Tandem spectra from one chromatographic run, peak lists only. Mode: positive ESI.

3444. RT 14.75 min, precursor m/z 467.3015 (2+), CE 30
mzs = { 89.061, 133.086, 177.113, 87.045, 102.068, 124.081, 73.029, 80.055, 91.592, 134.090, 97.066, 155.099, 164.105, 73.066 };
intensities = { 100, 82, 26, 13, 11, 10, 9, 8, 7, 6, 5, 5, 5, 4 };

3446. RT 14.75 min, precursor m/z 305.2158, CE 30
mzs = { 111.117, 69.071, 112.121, 199.170 };
intensities = { 100, 27, 19, 7 };

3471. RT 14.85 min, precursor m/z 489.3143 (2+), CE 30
mzs = { 89.060, 133.086, 177.113, 87.045, 102.068, 131.071, 91.591, 73.029, 971.395, 123.081, 113.060, 69.071, 91.596, 704.307 };
intensities = { 100, 77, 22, 19, 11, 10, 9, 8, 8, 7, 7, 7, 7, 7 };

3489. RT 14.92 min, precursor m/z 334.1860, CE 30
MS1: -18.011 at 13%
mzs = { 252.923, 97.065, 232.926, 253.866, 113.060, 115.076, 250.935, 149.025, 109.065, 89.060, 271.875, 101.060, 185.083, 250.901 };
intensities = { 100, 98, 97, 80, 76, 64, 61, 58, 58, 54, 53, 52, 46, 43 };

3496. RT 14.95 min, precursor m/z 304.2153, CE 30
mzs = { 111.117, 69.071, 112.121, 199.170 };
intensities = { 100, 26, 8, 7 };

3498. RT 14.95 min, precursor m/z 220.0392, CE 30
mzs = { 205.160, 136.954, 135.945, 177.958, 97.008, 179.014, 125.003, 153.957, 71.050, 90.948, 118.943, 101.060, 87.045, 163.114 };
intensities = { 100, 90, 84, 80, 74, 66, 65, 61, 57, 56, 54, 54, 53, 47 };

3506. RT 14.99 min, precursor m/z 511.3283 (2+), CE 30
mzs = { 89.060, 133.086, 255.232, 177.113, 91.595, 87.045, 91.590, 346.575, 80.056, 294.922, 256.235, 73.029, 261.013, 872.729 };
intensities = { 100, 78, 23, 21, 15, 11, 11, 11, 10, 10, 9, 9, 9, 9 };

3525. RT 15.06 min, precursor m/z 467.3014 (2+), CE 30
mzs = { 89.061, 133.086, 177.112, 87.045, 102.068, 80.055, 91.591, 73.029, 221.139, 124.081, 155.099, 90.064, 283.175, 117.092 };
intensities = { 100, 85, 26, 16, 14, 12, 12, 10, 8, 8, 7, 7, 6, 5 };

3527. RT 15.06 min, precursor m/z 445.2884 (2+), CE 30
mzs = { 89.061, 133.086, 177.113, 87.045, 91.594, 80.055, 102.068, 203.128, 359.027, 111.117, 155.098, 73.029, 221.139, 124.081 };
intensities = { 100, 82, 23, 13, 10, 10, 9, 8, 8, 8, 7, 6, 6, 6 };

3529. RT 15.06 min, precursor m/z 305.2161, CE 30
mzs = { 111.117, 69.071, 112.121, 199.170 };
intensities = { 100, 29, 18, 7 };

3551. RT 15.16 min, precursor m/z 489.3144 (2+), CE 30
mzs = { 89.061, 133.086, 177.113, 87.045, 102.068, 124.081, 91.595, 371.243, 123.081, 73.029, 97.065, 155.099, 169.085, 80.055 };
intensities = { 100, 97, 32, 18, 14, 14, 12, 10, 10, 8, 8, 8, 8, 7 };

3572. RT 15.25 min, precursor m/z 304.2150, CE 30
mzs = { 111.117, 69.071, 112.121, 199.170 };
intensities = { 100, 25, 8, 8 };

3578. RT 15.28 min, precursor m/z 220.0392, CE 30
mzs = { 177.957, 136.954, 118.943, 97.008, 135.946, 153.956, 205.158, 115.076, 155.934, 87.045, 71.050, 125.003, 95.086, 90.977 };
intensities = { 100, 96, 76, 76, 74, 72, 63, 61, 59, 54, 53, 51, 47, 46 };

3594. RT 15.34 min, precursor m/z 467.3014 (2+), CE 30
mzs = { 89.061, 133.086, 177.113, 87.045, 73.029, 91.591, 102.068, 80.055, 155.099, 124.081, 164.105, 107.071, 221.138, 96.993 };
intensities = { 100, 80, 29, 16, 13, 11, 11, 10, 6, 6, 5, 5, 5, 4 };

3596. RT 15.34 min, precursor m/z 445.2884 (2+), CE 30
mzs = { 89.061, 133.086, 177.112, 203.128, 111.117, 124.081, 102.068, 155.099, 80.055, 359.027, 91.592, 73.029, 87.045, 97.065 };
intensities = { 100, 66, 31, 16, 15, 14, 11, 9, 8, 8, 8, 8, 7, 7 };

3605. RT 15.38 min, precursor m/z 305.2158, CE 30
mzs = { 111.117, 69.071, 112.121, 199.170 };
intensities = { 100, 30, 19, 6 };

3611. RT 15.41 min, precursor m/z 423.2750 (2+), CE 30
mzs = { 89.061, 133.086, 91.594, 149.023, 177.112, 255.233, 840.942, 97.065, 554.519, 355.744, 99.045, 327.742, 80.055, 81.160 };
intensities = { 100, 93, 53, 36, 19, 18, 15, 13, 13, 13, 13, 13, 13, 11 };

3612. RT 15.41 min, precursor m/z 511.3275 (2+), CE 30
mzs = { 89.061, 133.086, 177.112, 91.593, 102.068, 916.665, 542.082, 188.574, 553.231, 80.055, 87.045, 539.359, 84.441, 90.140 };
intensities = { 100, 80, 28, 26, 19, 15, 14, 14, 13, 13, 12, 12, 12, 12 };

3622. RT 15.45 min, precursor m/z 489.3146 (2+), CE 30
mzs = { 89.061, 133.086, 177.112, 73.029, 87.045, 91.594, 113.061, 80.056, 485.720, 99.045, 197.620, 512.261, 220.080, 102.069 };
intensities = { 100, 75, 26, 15, 14, 9, 8, 7, 6, 6, 6, 6, 6, 6 };

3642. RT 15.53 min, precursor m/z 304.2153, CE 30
mzs = { 111.117, 69.071, 112.121, 199.170 };
intensities = { 100, 26, 8, 8 };

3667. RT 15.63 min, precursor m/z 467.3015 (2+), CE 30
mzs = { 89.061, 133.086, 177.112, 87.045, 91.594, 102.068, 80.055, 155.099, 124.081, 73.029, 199.126, 221.139, 146.094, 131.071 };
intensities = { 100, 73, 27, 13, 12, 11, 10, 8, 8, 7, 6, 5, 5, 4 };

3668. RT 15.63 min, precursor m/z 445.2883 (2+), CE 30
mzs = { 89.061, 133.086, 177.112, 102.068, 87.045, 91.592, 80.055, 111.117, 359.029, 203.129, 73.029, 134.090, 124.081, 175.097 };
intensities = { 100, 88, 33, 18, 16, 14, 13, 10, 10, 10, 9, 9, 7, 7 };

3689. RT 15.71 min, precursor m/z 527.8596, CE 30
mzs = { 455.366, 130.005, 477.296, 69.991, 79.899, 123.117, 82.934 };
intensities = { 100, 99, 91, 90, 87, 84, 77 };

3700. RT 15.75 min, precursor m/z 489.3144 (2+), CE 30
mzs = { 89.060, 133.086, 177.113, 80.055, 87.045, 124.081, 91.593, 102.068, 73.029, 97.065, 850.309, 978.889, 541.693, 95.086 };
intensities = { 100, 59, 30, 12, 12, 10, 9, 9, 8, 7, 6, 6, 6, 6 };

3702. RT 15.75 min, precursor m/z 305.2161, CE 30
mzs = { 111.117, 69.071, 112.121, 199.170 };
intensities = { 100, 28, 19, 6 };

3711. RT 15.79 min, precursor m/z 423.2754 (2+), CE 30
mzs = { 89.061, 133.087, 91.594, 149.024, 177.113, 80.055, 127.112, 97.065, 386.604, 191.342, 274.993, 205.135, 141.113, 339.976 };
intensities = { 100, 57, 39, 30, 23, 17, 13, 12, 12, 11, 11, 11, 11, 10 };

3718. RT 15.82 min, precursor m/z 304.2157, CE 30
mzs = { 111.117, 69.071, 112.121, 199.170 };
intensities = { 100, 26, 8, 7 };

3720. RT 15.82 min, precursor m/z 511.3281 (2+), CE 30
mzs = { 89.060, 91.592, 133.086, 177.113, 102.068, 843.674, 505.169, 626.587, 80.055, 890.099, 135.888, 73.029, 294.920, 83.212 };
intensities = { 100, 72, 60, 17, 17, 15, 13, 13, 13, 13, 11, 11, 11, 9 };

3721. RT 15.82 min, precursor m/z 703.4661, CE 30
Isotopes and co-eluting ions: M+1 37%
mzs = { 184.074, 91.595, 668.477 };
intensities = { 100, 11, 4 };

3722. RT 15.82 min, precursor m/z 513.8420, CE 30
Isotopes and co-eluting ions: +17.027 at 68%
mzs = { 91.590, 91.596, 211.540, 431.993, 67.714, 82.279, 79.856, 181.289, 175.565, 56.427, 50.812 };
intensities = { 100, 78, 48, 44, 40, 40, 39, 38, 37, 37, 33 };

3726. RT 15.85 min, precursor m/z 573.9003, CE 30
mzs = { 372.342, 288.339, 331.014, 50.894, 59.027 };
intensities = { 100, 90, 77, 71, 68 };

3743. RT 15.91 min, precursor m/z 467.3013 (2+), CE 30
mzs = { 89.061, 133.086, 177.112, 87.045, 73.029, 102.068, 336.804, 80.055, 124.081, 91.596, 115.076, 131.071, 422.805, 385.799 };
intensities = { 100, 90, 29, 13, 12, 11, 11, 10, 10, 7, 6, 6, 6, 6 };

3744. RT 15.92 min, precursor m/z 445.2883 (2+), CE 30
mzs = { 89.061, 133.086, 177.112, 102.068, 87.045, 91.595, 80.055, 91.589, 203.127, 124.081, 111.118, 359.031, 73.029, 123.080 };
intensities = { 100, 84, 42, 16, 13, 12, 11, 9, 9, 7, 7, 7, 7, 7 };

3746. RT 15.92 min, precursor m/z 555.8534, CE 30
mzs = { 89.060, 435.851, 416.063, 154.199, 186.224, 241.803, 353.926, 311.672, 192.232, 59.057 };
intensities = { 100, 82, 74, 69, 68, 68, 66, 65, 56, 51 };

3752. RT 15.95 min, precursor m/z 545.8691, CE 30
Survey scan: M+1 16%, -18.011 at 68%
mzs = { 91.593, 130.459, 173.272, 58.760, 67.962, 53.178, 80.829, 57.274 };
intensities = { 100, 18, 18, 17, 16, 16, 15, 14 };

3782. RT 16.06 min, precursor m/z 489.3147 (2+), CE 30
mzs = { 89.061, 133.086, 177.113, 102.068, 87.045, 155.099, 91.595, 99.045, 109.066, 221.139, 97.065, 398.440, 73.065, 164.104 };
intensities = { 100, 81, 25, 17, 15, 11, 10, 9, 8, 8, 7, 7, 7, 7 };

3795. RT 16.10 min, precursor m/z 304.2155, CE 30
mzs = { 111.117, 69.071, 112.121, 199.170 };
intensities = { 100, 26, 8, 8 };

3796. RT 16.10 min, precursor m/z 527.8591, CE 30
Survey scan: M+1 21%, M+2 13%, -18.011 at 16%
mzs = { 422.802, 401.426, 147.080, 111.070, 150.150, 56.962 };
intensities = { 100, 75, 71, 67, 66, 52 };

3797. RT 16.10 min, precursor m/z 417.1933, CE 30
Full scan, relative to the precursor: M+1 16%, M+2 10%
mzs = { 97.065, 123.081, 195.140, 95.086, 111.081, 109.102, 152.925, 99.045, 123.117, 192.980 };
intensities = { 100, 76, 70, 69, 67, 66, 64, 61, 61, 59 };

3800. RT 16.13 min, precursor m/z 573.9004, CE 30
mzs = { 91.592, 271.812, 429.998, 122.624, 93.970, 59.607, 60.720 };
intensities = { 100, 40, 38, 37, 33, 31, 30 };

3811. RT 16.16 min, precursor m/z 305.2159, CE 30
mzs = { 111.117, 69.071, 112.121, 199.170 };
intensities = { 100, 30, 19, 7 };

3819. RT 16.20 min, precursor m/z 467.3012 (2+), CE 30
mzs = { 89.061, 133.086, 177.112, 80.055, 91.595, 87.045, 102.068, 124.081, 155.099, 221.140, 73.029, 113.060, 131.071, 175.096 };
intensities = { 100, 85, 30, 13, 12, 12, 10, 10, 9, 7, 7, 6, 5, 5 };

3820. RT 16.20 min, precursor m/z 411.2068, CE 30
mzs = { 313.931, 97.065, 95.086, 155.066, 109.102, 69.071 };
intensities = { 100, 96, 95, 85, 73, 68 };

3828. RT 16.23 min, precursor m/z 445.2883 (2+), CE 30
mzs = { 89.061, 133.086, 177.113, 102.068, 80.055, 359.029, 146.094, 111.117, 155.099, 73.029, 203.127, 221.139, 161.030, 97.066 };
intensities = { 100, 67, 25, 14, 11, 10, 10, 9, 9, 8, 8, 7, 6, 6 };

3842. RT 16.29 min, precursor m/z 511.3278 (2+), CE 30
mzs = { 89.061, 133.086, 91.596, 91.590, 199.126, 895.620, 155.098, 226.892, 379.440, 294.921, 102.068, 153.693, 399.309, 177.112 };
intensities = { 100, 84, 38, 28, 15, 13, 13, 13, 13, 13, 13, 12, 12, 12 };

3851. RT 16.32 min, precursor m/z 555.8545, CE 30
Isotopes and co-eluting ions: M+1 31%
mzs = { 91.593, 315.575, 58.888, 101.718, 543.453, 121.193, 77.556, 239.450, 78.842, 109.439, 78.861, 74.886, 68.368 };
intensities = { 100, 35, 33, 32, 32, 31, 31, 30, 29, 27, 26, 26, 25 };

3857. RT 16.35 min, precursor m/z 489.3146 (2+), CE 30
mzs = { 89.061, 133.086, 177.113, 87.045, 102.068, 91.591, 742.645, 131.071, 99.044, 123.081, 90.063, 534.923, 865.253, 73.029 };
intensities = { 100, 79, 32, 21, 13, 11, 8, 8, 8, 8, 8, 7, 7, 7 };

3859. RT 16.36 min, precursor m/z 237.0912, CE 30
mzs = { 125.003, 152.998, 106.993, 97.008, 134.987, 149.024, 167.050, 111.985, 179.143, 130.979, 174.022, 195.045, 148.990, 177.034 };
intensities = { 100, 96, 40, 31, 30, 14, 11, 11, 9, 9, 9, 9, 8, 7 };

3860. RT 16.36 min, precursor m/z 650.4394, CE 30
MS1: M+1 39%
mzs = { 184.074, 86.097, 185.078 };
intensities = { 100, 6, 5 };

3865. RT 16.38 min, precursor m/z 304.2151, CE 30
mzs = { 111.117, 69.071, 112.121, 199.170 };
intensities = { 100, 27, 8, 8 };

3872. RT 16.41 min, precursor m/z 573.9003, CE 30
mzs = { 285.209, 426.794, 244.192, 234.221, 440.518, 70.900 };
intensities = { 100, 88, 84, 80, 76, 70 };

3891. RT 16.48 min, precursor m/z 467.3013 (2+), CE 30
mzs = { 89.061, 133.086, 177.113, 102.068, 87.045, 80.055, 73.029, 124.081, 131.070, 283.176, 221.139, 199.126, 91.593, 134.089 };
intensities = { 100, 80, 26, 10, 10, 9, 7, 7, 7, 7, 6, 6, 6, 6 };

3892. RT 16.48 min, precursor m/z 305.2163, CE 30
mzs = { 111.117, 69.071, 112.121, 199.170 };
intensities = { 100, 29, 19, 7 };

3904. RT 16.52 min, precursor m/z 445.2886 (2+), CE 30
mzs = { 89.061, 133.086, 177.112, 102.068, 91.593, 80.055, 359.030, 69.071, 111.118, 87.045, 146.094, 73.029, 203.128, 134.089 };
intensities = { 100, 78, 26, 24, 16, 12, 11, 10, 10, 8, 7, 7, 6, 6 };

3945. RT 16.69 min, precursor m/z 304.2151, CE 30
mzs = { 111.117, 69.071, 112.121, 199.170 };
intensities = { 100, 26, 8, 7 };

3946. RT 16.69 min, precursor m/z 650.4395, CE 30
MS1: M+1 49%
mzs = { 184.074, 86.097 };
intensities = { 100, 7 };

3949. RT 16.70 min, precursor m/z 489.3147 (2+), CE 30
mzs = { 89.061, 133.086, 177.112, 91.592, 102.068, 87.045, 124.081, 80.055, 109.102, 221.139, 73.029, 591.950, 155.099, 112.844 };
intensities = { 100, 86, 32, 24, 15, 15, 13, 12, 9, 9, 9, 8, 8, 6 };

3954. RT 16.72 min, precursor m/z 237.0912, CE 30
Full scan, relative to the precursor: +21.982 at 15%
mzs = { 125.003, 152.998, 106.993, 134.987, 97.008, 149.024, 111.985, 174.021, 167.049, 148.990, 195.045, 130.980, 179.144, 177.034 };
intensities = { 100, 84, 38, 30, 28, 14, 12, 11, 10, 10, 9, 9, 8, 8 };

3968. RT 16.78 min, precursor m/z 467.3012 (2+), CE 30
mzs = { 89.061, 133.086, 177.113, 80.055, 102.068, 87.045, 73.029, 155.099, 91.593, 124.081, 283.176, 134.089, 221.139, 90.063 };
intensities = { 100, 72, 29, 12, 12, 11, 11, 9, 9, 7, 6, 6, 5, 5 };

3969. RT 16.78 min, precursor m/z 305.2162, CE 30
mzs = { 111.117, 69.071, 112.121, 199.170 };
intensities = { 100, 29, 19, 6 };

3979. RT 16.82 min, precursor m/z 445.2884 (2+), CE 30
mzs = { 89.061, 133.086, 177.112, 91.593, 359.028, 80.055, 73.029, 109.102, 203.128, 115.076, 87.045, 221.139, 95.086, 146.094 };
intensities = { 100, 77, 26, 17, 13, 13, 12, 10, 10, 9, 9, 8, 8, 7 };

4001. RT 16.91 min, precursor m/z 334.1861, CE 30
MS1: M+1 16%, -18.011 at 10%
mzs = { 232.925, 252.922, 101.060, 250.937, 253.867, 113.060, 97.065, 115.076, 268.912, 270.906, 254.169, 95.086, 109.066, 149.024 };
intensities = { 100, 80, 78, 77, 74, 71, 62, 56, 48, 46, 43, 42, 39, 37 };

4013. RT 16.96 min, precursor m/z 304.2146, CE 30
mzs = { 111.117, 69.071, 112.121, 199.170 };
intensities = { 100, 26, 8, 8 };

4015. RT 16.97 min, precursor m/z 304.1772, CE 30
mzs = { 111.117, 69.071, 199.170, 112.121 };
intensities = { 100, 26, 8, 8 };

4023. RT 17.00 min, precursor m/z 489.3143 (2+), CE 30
mzs = { 89.061, 133.086, 177.113, 80.055, 73.029, 115.076, 87.045, 102.068, 724.075, 73.066, 620.812, 274.540, 384.397, 131.070 };
intensities = { 100, 67, 24, 12, 10, 8, 8, 8, 7, 6, 6, 6, 6, 6 };

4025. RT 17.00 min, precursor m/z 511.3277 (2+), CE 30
mzs = { 133.086, 89.061, 177.113, 91.595, 91.589, 124.082, 338.803, 73.029, 449.070, 145.303, 659.251, 109.102, 354.354, 349.419 };
intensities = { 100, 88, 44, 44, 25, 19, 19, 18, 17, 17, 17, 16, 15, 15 };

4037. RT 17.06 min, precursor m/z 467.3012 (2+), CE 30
mzs = { 89.061, 133.086, 177.113, 87.045, 155.099, 221.139, 80.055, 73.029, 102.068, 134.090, 91.590, 124.081, 199.126, 109.102 };
intensities = { 100, 94, 34, 14, 10, 10, 10, 9, 9, 8, 8, 8, 7, 6 };

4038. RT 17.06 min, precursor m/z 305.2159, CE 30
mzs = { 111.117, 69.071, 112.121, 199.170 };
intensities = { 100, 29, 19, 7 };

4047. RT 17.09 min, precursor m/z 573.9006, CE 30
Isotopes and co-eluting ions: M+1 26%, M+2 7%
mzs = { 343.760, 463.955, 273.257, 138.035, 50.046 };
intensities = { 100, 99, 89, 79, 64 };

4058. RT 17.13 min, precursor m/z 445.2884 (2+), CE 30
mzs = { 89.061, 133.086, 177.112, 87.045, 124.081, 80.056, 69.071, 102.068, 91.591, 97.066, 111.118, 203.128, 137.097, 146.093 };
intensities = { 100, 81, 33, 14, 12, 11, 10, 10, 9, 9, 9, 8, 7, 6 };

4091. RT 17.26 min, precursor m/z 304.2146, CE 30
mzs = { 111.117, 69.071, 112.121, 199.170 };
intensities = { 100, 25, 8, 7 };

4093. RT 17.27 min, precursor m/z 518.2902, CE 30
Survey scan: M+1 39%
mzs = { 55.935, 223.051, 90.949, 95.086, 151.977, 327.068, 111.081, 72.938, 496.433, 446.856, 383.845 };
intensities = { 100, 88, 84, 67, 67, 65, 63, 55, 54, 54, 51 };

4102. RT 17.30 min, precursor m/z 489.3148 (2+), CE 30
mzs = { 89.061, 133.086, 373.253, 205.038, 387.242, 447.291, 187.028, 223.050, 177.112, 391.264, 443.269, 91.591, 149.012, 388.247 };
intensities = { 100, 81, 68, 63, 45, 39, 35, 29, 25, 24, 23, 22, 20, 17 };

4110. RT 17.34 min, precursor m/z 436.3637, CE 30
mzs = { 93.055, 75.045, 313.275, 132.045, 402.261, 57.034, 113.060, 123.081, 85.065, 90.073, 60.001, 74.086 };
intensities = { 100, 71, 69, 48, 47, 43, 43, 43, 39, 35, 33, 31 };

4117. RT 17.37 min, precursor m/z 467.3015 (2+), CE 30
mzs = { 89.061, 133.086, 177.112, 87.045, 91.594, 102.068, 103.040, 124.081, 80.055, 103.076, 73.029, 91.589, 155.099, 221.138 };
intensities = { 100, 65, 30, 18, 14, 12, 11, 10, 9, 9, 8, 7, 7, 6 };

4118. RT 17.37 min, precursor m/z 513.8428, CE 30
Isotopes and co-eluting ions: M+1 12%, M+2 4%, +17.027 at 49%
mzs = { 91.594, 98.448, 186.415, 55.920, 72.030 };
intensities = { 100, 22, 22, 18, 18 };

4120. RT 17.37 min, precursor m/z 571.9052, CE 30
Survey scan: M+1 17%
mzs = { 492.481, 274.711, 509.746, 370.098, 149.116, 563.315, 74.884 };
intensities = { 100, 92, 92, 89, 88, 83, 64 };

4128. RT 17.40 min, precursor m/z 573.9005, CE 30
mzs = { 91.593, 333.060, 144.283, 79.616, 97.560 };
intensities = { 100, 24, 22, 21, 19 };

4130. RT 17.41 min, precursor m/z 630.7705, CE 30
mzs = { 502.964, 318.296, 152.035, 119.997, 92.944, 614.855, 52.997 };
intensities = { 100, 72, 71, 71, 69, 69, 51 };

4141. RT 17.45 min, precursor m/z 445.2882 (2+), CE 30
mzs = { 89.061, 133.086, 177.112, 80.056, 91.591, 73.029, 87.045, 155.099, 359.030, 111.118, 102.068, 203.129, 115.076, 134.089 };
intensities = { 100, 72, 27, 16, 14, 13, 12, 11, 11, 11, 10, 9, 8, 8 };

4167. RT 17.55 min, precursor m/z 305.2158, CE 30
mzs = { 111.117, 69.071, 112.121, 199.169 };
intensities = { 100, 29, 20, 7 };

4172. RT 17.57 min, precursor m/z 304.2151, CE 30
mzs = { 111.117, 69.071, 112.121, 199.170 };
intensities = { 100, 26, 8, 7 };

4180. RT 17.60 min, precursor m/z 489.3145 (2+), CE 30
mzs = { 89.061, 133.086, 177.112, 91.591, 87.045, 102.068, 73.029, 97.065, 283.174, 221.139, 80.055, 124.081, 817.747, 729.177 };
intensities = { 100, 79, 31, 19, 17, 12, 9, 8, 7, 7, 7, 6, 6, 6 };

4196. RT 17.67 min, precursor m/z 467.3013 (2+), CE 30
mzs = { 89.061, 133.086, 177.113, 87.045, 102.068, 91.594, 80.055, 199.125, 124.081, 73.029, 155.100, 221.139, 134.090, 90.064 };
intensities = { 100, 80, 28, 13, 12, 11, 10, 10, 9, 9, 8, 7, 6, 5 };

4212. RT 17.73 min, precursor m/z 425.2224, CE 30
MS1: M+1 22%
mzs = { 55.935, 90.948, 329.178, 151.977, 72.938, 71.930, 108.959, 146.974, 347.189, 128.964, 129.971, 155.988, 308.144, 123.946 };
intensities = { 100, 88, 70, 68, 55, 48, 35, 34, 33, 32, 25, 23, 23, 22 };

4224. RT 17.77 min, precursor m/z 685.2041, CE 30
mzs = { 373.253, 359.028, 91.058, 239.096, 391.264, 360.028, 573.466, 167.056, 313.275, 225.042, 355.070, 361.026, 173.039, 581.476 };
intensities = { 100, 82, 57, 36, 33, 31, 29, 27, 26, 23, 21, 21, 20, 17 };

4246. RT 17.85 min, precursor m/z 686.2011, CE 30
mzs = { 359.028, 91.058, 361.027, 167.056, 360.029, 373.256, 355.070, 632.184, 235.923, 73.048, 59.087, 66.935 };
intensities = { 100, 100, 96, 61, 51, 47, 38, 36, 30, 25, 22, 22 };

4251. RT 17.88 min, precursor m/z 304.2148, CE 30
mzs = { 111.117, 69.071, 112.121, 199.170 };
intensities = { 100, 25, 8, 8 };

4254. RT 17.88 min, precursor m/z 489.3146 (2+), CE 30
mzs = { 89.061, 133.086, 177.113, 191.972, 80.055, 102.068, 87.045, 97.065, 91.592, 99.045, 155.099, 402.208, 124.081, 73.029 };
intensities = { 100, 96, 32, 22, 16, 15, 13, 12, 12, 11, 11, 10, 8, 8 };

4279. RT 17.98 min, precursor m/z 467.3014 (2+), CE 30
mzs = { 89.061, 133.086, 177.112, 87.045, 102.068, 155.100, 221.139, 91.593, 80.055, 124.081, 73.029, 175.097, 131.071, 164.104 };
intensities = { 100, 82, 28, 16, 12, 11, 10, 10, 10, 9, 7, 6, 5, 5 };

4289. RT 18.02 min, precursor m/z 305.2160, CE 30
mzs = { 111.117, 69.071, 112.121, 199.170 };
intensities = { 100, 29, 20, 7 };

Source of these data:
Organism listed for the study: Reticulitermes speratus
MS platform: Q Exactive
Run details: organism: Reticulitermes speratus; isolate: KF_MT552; tissue: King food
